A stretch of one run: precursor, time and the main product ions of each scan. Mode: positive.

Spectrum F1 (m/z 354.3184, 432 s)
85.0470:0.051
99.0588:0.092
117.0727:0.120
230.1369:0.056
245.2220:0.050
253.2910:0.074
313.2925:0.172
331.3038:1.000
332.3013:0.278
333.2956:0.045
340.8588:0.046
349.3086:0.065
350.3118:0.058
354.3165:0.838

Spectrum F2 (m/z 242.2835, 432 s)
242.2386:0.203
242.2887:1.000
242.6012:0.026

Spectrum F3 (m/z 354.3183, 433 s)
97.1009:0.054
99.0599:0.030
101.0462:0.026
131.0869:0.034
147.0844:0.034
244.1121:0.025
245.1628:0.026
295.2841:0.027
313.2955:0.063
331.3025:0.825
332.3041:0.197
333.3021:0.039
349.3109:0.033
354.3175:1.000

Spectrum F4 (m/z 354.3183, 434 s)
95.0126:0.042
97.0408:0.055
99.0604:0.046
131.0873:0.134
167.1198:0.059
222.0593:0.045
247.0743:0.041
313.2948:0.182
314.2925:0.052
331.3041:0.813
332.3036:0.150
349.3091:0.048
350.3345:0.046
354.3188:1.000

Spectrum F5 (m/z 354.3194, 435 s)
95.0135:0.073
99.0668:0.074
100.0616:0.107
149.0994:0.069
221.1241:0.082
240.0570:0.064
313.2961:0.316
314.2981:0.061
331.2514:0.066
331.3046:1.000
332.3076:0.237
333.3085:0.129
349.3099:0.179
354.3182:0.989

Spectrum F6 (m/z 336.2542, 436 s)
85.0819:0.028
182.1147:0.107
220.8754:0.053
224.1286:0.302
225.1370:0.083
249.1469:0.038
253.1501:0.068
336.2580:1.000

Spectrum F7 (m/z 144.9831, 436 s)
103.9562:0.189
121.9667:0.677
131.9607:0.139
144.9812:1.000

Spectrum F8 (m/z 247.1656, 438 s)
123.0771:0.085
124.0858:1.000
125.0923:0.146
201.1327:0.148
202.0499:0.142
202.1143:0.073
206.1411:0.042
211.0918:0.111
229.1935:0.119

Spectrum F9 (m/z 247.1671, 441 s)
124.0859:0.804
165.1205:0.192
202.1250:0.212
206.1349:0.173
229.0843:0.251
230.1382:0.157
247.1694:1.000

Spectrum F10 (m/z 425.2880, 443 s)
165.0908:0.107
236.2110:0.103
310.2051:0.119
334.1343:0.083
423.2281:0.100
423.2787:0.052
425.2869:1.000

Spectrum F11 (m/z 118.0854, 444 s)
93.0016:0.069
118.0850:1.000

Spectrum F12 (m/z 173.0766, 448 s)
172.1422:0.378
172.1717:0.748
173.0725:1.000

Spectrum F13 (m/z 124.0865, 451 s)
123.9642:0.141
124.0417:0.165
124.0866:1.000

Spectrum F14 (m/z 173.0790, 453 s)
127.0760:0.367
149.9412:0.237
173.0798:1.000

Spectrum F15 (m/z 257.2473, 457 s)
256.2646:0.131
256.3033:0.146
257.2479:1.000

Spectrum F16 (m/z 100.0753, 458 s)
95.4438:0.092
100.0737:1.000

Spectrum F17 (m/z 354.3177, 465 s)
89.0396:0.044
95.0163:0.060
101.0428:0.043
113.0764:0.035
147.0851:0.047
149.0951:0.038
295.2899:0.032
313.2930:0.156
314.2933:0.030
331.3013:1.000
332.3041:0.147
333.3097:0.067
349.3137:0.047
354.3196:0.767

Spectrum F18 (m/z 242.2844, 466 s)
241.1018:0.122
241.1386:0.093
241.2347:0.161
242.2809:1.000

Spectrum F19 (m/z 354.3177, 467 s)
117.0712:0.091
127.0922:0.026
131.0889:0.063
147.0790:0.033
161.0967:0.024
251.2773:0.033
313.2934:0.209
331.3030:1.000
332.3064:0.257
349.3134:0.064
354.3181:0.860

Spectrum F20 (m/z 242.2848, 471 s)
183.1066:0.151
230.4719:0.036
242.2863:1.000

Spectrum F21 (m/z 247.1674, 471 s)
124.0850:1.000
125.0885:0.131
165.1194:0.069
179.1184:0.160
202.1565:0.131
247.1706:0.570

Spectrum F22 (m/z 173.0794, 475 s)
149.9443:0.192
173.0767:1.000

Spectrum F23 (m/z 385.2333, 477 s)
95.0119:0.069
111.1194:0.119
181.1032:0.043
209.0759:0.081
286.9985:0.063
338.3378:0.166
341.1960:0.032
342.9720:0.077
348.1535:0.100
383.2213:0.079
383.2740:0.156
385.2383:1.000

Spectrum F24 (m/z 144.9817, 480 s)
99.0791:0.047
103.9549:0.084
121.9667:1.000
123.9638:0.069
131.9592:0.130
144.9813:0.881

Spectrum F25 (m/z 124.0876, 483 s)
115.9599:0.031
124.0867:1.000

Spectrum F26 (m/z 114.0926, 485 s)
84.8206:0.071
107.5324:0.071
114.0897:1.000

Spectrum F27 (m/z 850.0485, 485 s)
155.9797:0.109
173.9814:0.134
216.9255:0.122
309.9678:0.111
349.2597:0.124
360.9323:0.167
400.7202:0.113
517.3792:0.118
563.9660:0.244
667.1957:0.115
808.0046:1.000
809.0196:0.346
847.6819:0.152
850.0436:0.654

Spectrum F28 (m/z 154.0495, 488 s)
137.0513:0.176
154.0503:1.000

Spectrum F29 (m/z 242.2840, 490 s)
185.0860:0.112
242.2854:1.000

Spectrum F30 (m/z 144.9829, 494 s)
103.9544:0.090
121.9658:0.963
131.9592:0.114
144.9812:1.000

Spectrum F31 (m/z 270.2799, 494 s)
157.1012:0.674
171.0910:1.000
188.0979:0.604
193.1187:0.674
211.1399:0.488
229.2359:0.395

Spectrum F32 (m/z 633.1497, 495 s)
197.0807:0.190
223.0697:0.195
264.1414:0.133
266.0153:0.089
335.2202:0.093
366.1629:0.166
372.1094:0.130
372.2361:0.157
373.0888:0.104
374.1015:0.239
377.2483:0.080
448.1069:0.106
451.3032:0.093
633.1445:1.000

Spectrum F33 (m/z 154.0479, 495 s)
136.0479:1.000

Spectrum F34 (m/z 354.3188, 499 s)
103.0607:0.045
113.0791:0.035
131.0931:0.075
147.0846:0.116
267.1408:0.039
272.2383:0.036
295.3003:0.041
313.2909:0.156
314.3001:0.051
331.3029:0.982
332.3042:0.253
333.3128:0.042
349.3235:0.060
354.3191:1.000

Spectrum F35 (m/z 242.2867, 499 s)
121.1049:1.000
134.0114:0.267
138.9779:0.147
179.1408:0.533

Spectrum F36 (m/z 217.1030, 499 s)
170.1544:1.000
174.9558:0.860
211.1797:0.351

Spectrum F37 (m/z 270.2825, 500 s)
111.8932:0.234
211.0955:1.000
253.1628:0.511

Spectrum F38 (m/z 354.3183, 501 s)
97.1025:0.103
125.0226:0.091
131.0804:0.083
288.2463:0.086
295.2876:0.097
313.2762:0.085
313.2988:0.088
314.2943:0.138
331.3059:0.854
332.3000:0.150
351.3107:0.086
352.1814:0.083
352.2194:0.103
354.3192:1.000

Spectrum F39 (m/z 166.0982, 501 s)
128.6689:1.000

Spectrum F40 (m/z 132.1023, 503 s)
86.0969:0.343
121.9674:0.646
132.0997:1.000

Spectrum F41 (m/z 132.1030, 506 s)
86.0926:0.331
103.9567:0.099
121.9657:0.223
123.1283:0.038
132.1009:1.000

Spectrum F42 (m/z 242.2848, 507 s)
135.9891:0.068
164.9297:0.028
185.9843:0.125
242.2869:1.000

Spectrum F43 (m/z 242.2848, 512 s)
75.9838:0.031
100.1188:0.092
148.0146:0.075
180.8791:0.102
230.8902:0.086
242.2864:1.000

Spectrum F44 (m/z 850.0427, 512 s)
203.1263:0.100
245.9567:0.112
257.9339:0.112
271.9425:0.156
285.0108:0.108
321.9240:0.107
359.9401:0.113
543.9440:0.122
566.0048:0.117
675.9942:0.125
676.9740:0.159
807.9920:1.000
809.0002:0.140
850.0314:0.381

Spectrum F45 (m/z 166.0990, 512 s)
107.9655:0.283
123.0792:0.313
125.0879:0.293
166.0975:1.000

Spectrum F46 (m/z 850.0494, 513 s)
173.1137:0.120
212.9157:0.132
298.9176:0.155
319.9406:0.169
388.9828:0.122
563.9794:0.130
633.0577:0.118
655.9863:0.122
675.9953:0.245
707.5933:0.115
807.9983:1.000
809.0087:0.287
846.5904:0.134
850.0455:0.802

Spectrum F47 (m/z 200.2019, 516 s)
155.9635:0.196
189.4113:0.070
200.2055:1.000

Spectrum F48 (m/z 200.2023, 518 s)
102.0854:0.218
116.9907:0.073
145.0659:0.185
177.9474:0.146
181.1247:0.164
200.2038:1.000

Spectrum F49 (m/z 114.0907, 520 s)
114.0895:1.000

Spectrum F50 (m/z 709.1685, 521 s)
214.9576:0.102
280.2792:0.081
299.1018:0.160
347.2962:0.076
369.1920:0.089
383.1965:0.087
433.2322:0.069
498.9151:0.070
590.1356:0.104
619.4446:0.114
648.2940:0.085
706.1351:0.095
707.1656:1.000
709.1674:0.503

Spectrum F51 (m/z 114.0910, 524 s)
114.0307:0.157
114.0556:0.188
114.0916:1.000

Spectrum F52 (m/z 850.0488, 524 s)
225.0483:0.084
252.9301:0.070
297.9365:0.069
298.9095:0.088
299.0721:0.067
321.9465:0.067
355.0618:0.069
360.7429:0.089
419.9980:0.091
647.4138:0.069
655.9487:0.088
675.9615:0.066
807.9921:1.000
809.0161:0.206

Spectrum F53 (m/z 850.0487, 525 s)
203.1271:0.123
227.9282:0.095
281.9858:0.081
321.1963:0.076
328.9537:0.124
355.0697:0.096
356.0676:0.096
561.9611:0.070
563.9642:0.106
655.9814:0.077
675.9818:0.090
807.9990:1.000
808.9957:0.137
850.0461:0.233

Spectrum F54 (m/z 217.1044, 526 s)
117.0210:0.202
188.0909:0.118
199.0770:0.123
217.1035:1.000

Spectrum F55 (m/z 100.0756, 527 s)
98.5052:0.183
100.0758:1.000

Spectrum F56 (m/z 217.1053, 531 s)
125.0719:0.201
217.1023:1.000

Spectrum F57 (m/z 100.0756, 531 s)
99.0428:0.199
100.0748:1.000

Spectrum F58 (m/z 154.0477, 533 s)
148.1292:0.106
154.0502:1.000

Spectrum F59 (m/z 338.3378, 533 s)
102.0934:0.117
121.1074:0.131
185.0140:0.064
226.2181:0.064
296.3255:0.131
321.2415:0.125
321.3194:0.246
322.3248:0.112
338.3402:1.000

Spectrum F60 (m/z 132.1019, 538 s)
86.0968:0.256
121.9646:0.552
132.1042:1.000

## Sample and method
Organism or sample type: Homo sapiens
Instrument: maXis
This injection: blank or medium control
Sample: material: facial skin swab
Study: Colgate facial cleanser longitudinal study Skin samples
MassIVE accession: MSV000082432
